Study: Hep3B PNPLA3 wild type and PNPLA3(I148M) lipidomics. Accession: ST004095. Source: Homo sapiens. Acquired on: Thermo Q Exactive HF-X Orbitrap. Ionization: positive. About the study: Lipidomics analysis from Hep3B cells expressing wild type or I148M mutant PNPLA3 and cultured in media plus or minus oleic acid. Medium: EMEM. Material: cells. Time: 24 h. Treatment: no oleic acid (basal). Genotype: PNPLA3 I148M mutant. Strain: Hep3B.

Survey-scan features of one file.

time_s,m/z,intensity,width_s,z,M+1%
847,712.5874,1.5e6,6,1,54
847,717.5426,1.3e6,6,-,-
847,633.5811,5.5e5,7,-,-
847,733.5166,5.3e5,6,-,-
848,910.6364,6.1e5,6,1,54
848,814.5329,5.4e5,7,1,62
849,792.5512,3.2e6,7,1,51
849,629.5503,2.6e6,7,1,51
849,772.6212,1.7e6,28,1,53
849,1353.8627,1.1e6,7,1,75
849,1370.8880,5.6e5,7,1,75
849,826.6314,2.2e6,34,-,-
849,1120.7719,8.8e5,8,1,78
849,866.2018,6.7e5,11,1,84
849,861.6178,6.1e5,14,-,-
849,1540.1307,5.2e5,6,1,103
850,1026.6761,6.1e5,6,1,56
850,732.5894,6.0e5,40,-,-
851,888.6467,1.0e6,16,1,70
852,592.5663,4.9e6,6,1,44
852,614.5482,4.8e6,7,1,46
852,636.6030,1.2e6,5,1,41
852,827.6343,1.1e6,32,1,31
853,574.5558,5.2e6,6,1,43
853,665.5118,2.1e6,7,1,53
853,660.5564,2.1e6,7,1,42
853,848.6120,7.7e5,15,-,-
853,630.5220,5.7e5,6,1,50
854,681.4845,1.4e6,9,-,-
854,1202.0995,7.7e5,5,-,-
854,782.6536,6.4e5,8,1,48
854,663.6395,5.0e5,66,-,-
855,890.6637,1.5e6,12,1,57
855,1255.0756,5.0e5,5,-,-
856,641.5115,5.9e6,6,1,42
856,636.5562,5.4e6,5,1,39
856,796.6211,5.3e6,16,1,53
856,626.5138,4.4e6,5,1,39
856,1198.0905,4.0e6,5,1,73
856,346.3331,3.0e6,5,1,18
856,570.5472,2.9e6,5,1,33
856,657.4855,2.4e6,6,1,27
856,1165.0303,1.4e6,5,-,-
856,619.5299,1.3e6,5,1,36
856,1229.0630,1.1e6,5,1,99
856,609.5333,9.6e5,5,-,-
856,341.3050,6.4e5,7,-,-
856,645.5451,6.1e5,9,-,-
857,820.5844,4.2e6,6,1,53
857,662.5719,3.3e6,7,1,52
857,667.5271,3.3e6,6,1,39
857,299.2579,2.8e6,5,1,27
857,938.6770,2.3e6,6,1,48
857,807.6352,2.1e6,13,1,60
857,313.2736,1.9e6,6,1,19
857,683.5011,1.5e6,5,1,40
857,577.4801,1.4e6,5,1,29
857,540.4472,1.3e6,58,-,-
857,363.2892,1.0e6,5,-,-
857,852.6472,5.8e5,30,-,-
857,593.4542,5.1e5,5,-,-
858,862.6312,2.3e6,12,1,45
858,603.4956,2.2e6,7,1,51
858,1398.1496,1.6e6,5,1,53
858,844.5812,1.5e6,6,1,65
858,579.5344,1.3e6,7,-,-
858,1191.0468,1.2e6,5,1,73
858,943.6321,9.1e5,5,-,-
858,681.5818,8.2e5,8,-,-
858,886.6286,8.0e5,19,1,58
858,742.5361,7.9e5,6,-,-
858,576.5703,7.9e5,7,-,-
858,572.5247,6.4e5,5,-,-
858,1610.2085,5.1e5,8,-,-
859,756.6350,4.6e6,7,1,47
859,778.6160,2.2e6,7,1,49
859,738.6232,1.7e6,7,1,50
860,781.6196,3.2e6,12,1,49
860,598.5407,1.5e6,9,1,45
860,619.4696,7.6e5,8,-,-
860,580.5376,6.4e5,6,-,-
860,563.5033,5.9e5,9,-,-
860,818.6435,5.6e5,21,-,-
861,762.6382,2.7e6,6,-,-
861,762.6610,1.8e6,6,-,-
861,631.5655,1.8e6,10,1,47
861,800.5553,1.8e6,9,1,46
861,629.5094,1.2e6,7,-,-
861,1391.1047,1.1e6,6,1,102
861,814.7197,1.1e6,9,-,-
861,571.4610,9.7e5,191,-,-
861,852.5861,9.6e5,20,-,-
861,325.2733,8.8e5,9,-,-
861,810.6822,8.7e5,6,-,-
861,1365.0873,8.6e5,8,-,-
861,814.7067,7.1e5,6,-,-
861,798.6286,6.5e5,14,-,-
862,890.6349,2.8e6,5,1,41
862,794.5667,1.4e6,12,1,40
862,624.5554,1.2e6,7,-,-
